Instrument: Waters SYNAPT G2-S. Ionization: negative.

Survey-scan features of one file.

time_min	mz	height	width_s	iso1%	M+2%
4.22	622.278	2.5e2	10	-	-
4.24	371.166	1.4e3	5	-	-
4.24	251.126	1.3e3	5	-	-
4.24	428.186	1.1e3	5	-	-
4.24	243.121	8.7e2	6	-	-
4.24	429.170	5.5e2	9	25	-
4.24	246.989	3.8e2	17	-	-
4.24	411.124	3.3e2	9	-	-
4.26	389.140	2.3e3	5	24	-
4.26	268.034	6.9e2	6	-	-
4.26	625.130	5.5e2	18	43	-
4.26	254.101	5.3e2	4	-	-
4.26	315.179	4.3e2	17	-	-
4.26	291.087	3.6e2	50	-	-
4.26	399.124	3.6e2	9	-	-
4.26	379.009	3.0e2	10	-	-
4.28	515.079	2.6e3	16	22	16
4.28	184.096	1.4e3	9	-	-
4.28	311.052	1.3e3	4	-	-
4.28	403.192	1.1e3	7	-	-
4.28	347.168	5.3e2	6	-	-
4.28	473.101	4.5e2	8	-	-
4.28	463.193	4.2e2	4	-	-
4.28	295.152	4.0e2	8	-	-
4.28	491.074	4.0e2	15	38	-
4.28	259.153	3.6e2	8	-	-
4.28	234.972	3.4e2	13	-	-
4.28	301.163	2.9e2	11	-	-
4.28	448.212	2.8e2	4	-	-
4.28	421.150	2.4e2	11	-	-
4.30	361.146	3.5e3	5	15	-
4.30	171.102	2.5e3	5	-	-
4.30	903.276	2.2e3	4	36	-
4.30	137.023	2.2e3	10	14	-
4.30	268.153	1.3e3	4	-	-
4.30	373.146	8.4e2	6	-	-
4.30	339.198	5.2e2	4	-	-
4.30	348.144	4.3e2	14	-	-
4.30	443.186	3.8e2	12	-	-
4.30	521.155	3.7e2	6	-	-
4.31	453.168	4.3e3	5	25	-
4.31	793.347	3.8e3	4	-	-
4.31	254.138	1.5e3	10	-	-
4.31	515.136	8.1e2	4	-	-
4.31	359.165	6.9e2	8	-	-
4.31	545.192	5.7e2	4	-	-
4.31	259.107	5.5e2	4	-	-
4.31	604.235	5.3e2	4	-	-
4.31	676.228	4.8e2	4	-	-
4.31	626.213	4.8e2	7	50	-
4.31	485.105	4.2e2	4	45	-
4.31	605.239	3.9e2	7	-	-
4.33	345.152	8.3e2	5	-	-
4.33	273.075	6.6e2	10	-	-
4.33	153.091	6.6e2	5	-	-
4.33	219.064	6.2e2	5	-	-
4.33	433.108	4.7e2	6	-	-
4.33	271.115	4.2e2	4	-	-
4.33	505.130	3.1e2	7	-	-
4.35	345.114	4.2e3	5	-	-
4.35	243.078	1.7e3	4	-	-
4.35	273.072	7.5e2	8	-	-
4.35	227.127	5.3e2	7	-	-
4.35	169.086	3.8e2	7	-	-
4.35	204.981	3.7e2	11	-	-
4.35	386.143	3.4e2	7	-	-
4.35	433.200	2.9e2	16	-	-
4.35	183.101	2.4e2	7	-	-
4.36	284.147	2.2e3	4	-	-
4.36	277.127	2.2e3	5	-	-
4.36	199.096	1.8e3	4	13	-
4.36	292.113	1.4e3	6	17	-
4.36	155.107	1.3e3	5	-	-
4.36	347.131	9.4e2	4	15	-
4.36	244.153	6.8e2	6	-	-
4.36	193.034	6.3e2	5	-	-
4.36	201.112	5.7e2	7	-	-
4.36	157.122	4.3e2	7	-	-
4.36	130.965	3.5e2	14	-	-
4.36	242.995	3.3e2	15	-	-
4.36	337.036	3.1e2	7	-	-
4.36	125.096	3.0e2	7	-	-
4.36	393.154	3.0e2	6	-	-
4.36	455.175	2.9e2	7	-	-
4.36	269.098	2.8e2	9	-	-
4.36	593.141	2.5e2	23	-	-
4.36	323.055	2.4e2	28	-	-
4.38	385.146	1.6e3	6	-	-
4.38	485.159	1.5e3	4	20	-
4.38	405.171	6.2e2	7	-	-
4.38	221.078	6.0e2	8	-	-
4.38	186.112	4.8e2	7	-	-
4.38	257.098	4.3e2	5	-	-
4.38	292.078	3.8e2	10	-	-
4.38	285.130	3.6e2	31	-	-
4.38	319.070	2.4e2	6	-	-
4.40	321.152	3.5e3	6	-	-
4.40	245.137	8.8e2	8	-	-
4.40	489.061	6.8e2	6	-	-
4.40	327.104	6.5e2	6	-	-
4.40	277.162	6.3e2	8	-	-
4.40	327.083	4.1e2	5	-	-
4.40	263.125	3.2e2	5	-	-
4.40	411.160	2.9e2	4	-	-
4.43	306.134	1.3e3	6	-	-
4.43	223.096	8.0e2	5	-	-
4.43	265.141	7.9e2	7	-	-
4.43	271.152	6.8e2	8	-	-
4.43	223.059	6.2e2	8	-	-
4.43	373.181	5.9e2	6	-	-
4.43	401.173	3.2e2	6	-	-
4.43	325.163	3.2e2	12	-	-
4.43	401.141	2.8e2	5	-	-
4.44	435.217	2.9e3	5	24	-
4.44	185.116	2.0e3	6	-	-
4.44	254.101	1.8e3	6	-	-
4.44	449.101	1.5e3	6	21	-
4.44	529.127	8.8e2	6	-	-
4.44	261.110	6.8e2	5	-	-
4.44	461.196	6.4e2	4	-	-
4.44	351.014	6.4e2	6	-	-
4.44	409.202	6.0e2	6	38	-
4.44	225.111	4.5e2	11	-	-
4.44	283.153	3.8e2	8	-	-
4.46	230.138	1.7e3	4	-	-
4.46	283.116	9.9e2	7	-	-
4.46	194.044	9.6e2	5	-	-
4.46	373.146	8.0e2	10	31	-
4.46	150.055	6.0e2	5	-	-
4.46	387.193	5.3e2	10	-	-
4.46	271.113	5.0e2	4	-	-
4.46	285.168	4.5e2	4	-	-
4.46	547.003	3.6e2	8	-	-
4.46	139.075	3.5e2	5	-	-
4.46	224.090	3.1e2	4	-	-
4.46	395.166	2.7e2	8	-	-
4.48	241.142	1.1e3	5	-	-
4.48	387.198	8.4e2	9	-	-
4.48	381.127	6.5e2	4	-	-
4.48	347.117	6.5e2	5	-	-
4.48	299.183	6.0e2	5	-	-
4.48	271.059	4.4e2	20	-	-
4.48	106.066	3.2e2	5	-	-
4.50	273.167	3.0e3	4	11	-
4.50	269.137	2.1e3	4	-	-
4.50	237.122	1.1e3	4	-	-
4.50	425.139	8.7e2	7	-	-
4.50	427.191	7.4e2	26	26	-
4.50	301.144	5.4e2	5	-	-
4.50	418.200	4.5e2	4	-	-
4.50	371.131	3.0e2	7	-	-
4.50	432.218	2.6e2	9	-	-
4.51	243.121	2.6e3	6	-	-
4.51	522.193	1.5e3	11	26	-
4.51	398.107	1.2e3	4	-	-
4.51	380.169	1.0e3	10	22	-
4.51	548.290	8.2e2	4	-	-
4.51	206.154	5.4e2	6	-	-
4.51	403.191	4.8e2	9	-	-
4.51	347.203	3.5e2	15	-	-
4.51	627.277	3.5e2	4	-	-
4.51	226.027	3.3e2	8	-	-
4.51	417.206	3.2e2	17	-	-
4.51	377.176	3.1e2	4	-	-
4.51	183.101	3.0e2	11	-	-
4.51	469.108	2.9e2	4	-	-
4.51	413.177	2.8e2	9	-	-
4.51	288.999	2.7e2	22	-	-
4.51	430.208	2.5e2	13	-	-
4.51	299.145	2.4e2	16	-	-
4.53	575.265	2.2e3	4	35	-
4.53	155.106	1.8e3	5	-	-
4.53	850.429	1.8e3	4	-	-
4.53	844.412	1.8e3	4	49	-
4.53	387.161	1.5e3	6	29	-
4.53	368.075	1.4e3	4	25	-
4.53	321.007	1.4e3	19	22	-
4.53	716.280	1.2e3	5	-	-
4.53	378.151	9.9e2	6	-	-
4.53	621.261	9.8e2	4	32	-
4.53	590.219	8.0e2	4	-	-
4.53	742.223	7.8e2	4	-	-
4.53	352.110	5.8e2	6	-	-
4.53	489.250	5.5e2	4	-	-
4.53	224.163	5.0e2	4	-	-
4.53	388.101	3.8e2	4	-	-
4.53	333.187	3.3e2	8	-	-
4.53	238.105	3.1e2	9	-	-
4.53	188.008	3.1e2	28	-	-
4.53	357.114	3.0e2	6	-	-
4.53	449.193	2.6e2	14	-	-
4.53	442.172	2.5e2	11	-	-
4.53	691.175	2.4e2	12	-	-
4.55	198.112	2.8e3	5	15	-
4.55	551.262	1.8e3	4	-	-
4.55	403.156	1.4e3	7	22	-
4.55	433.108	1.2e3	5	21	-
4.55	373.182	8.0e2	4	-	-
4.55	345.151	6.8e2	10	-	-
4.55	234.972	6.7e2	30	-	-
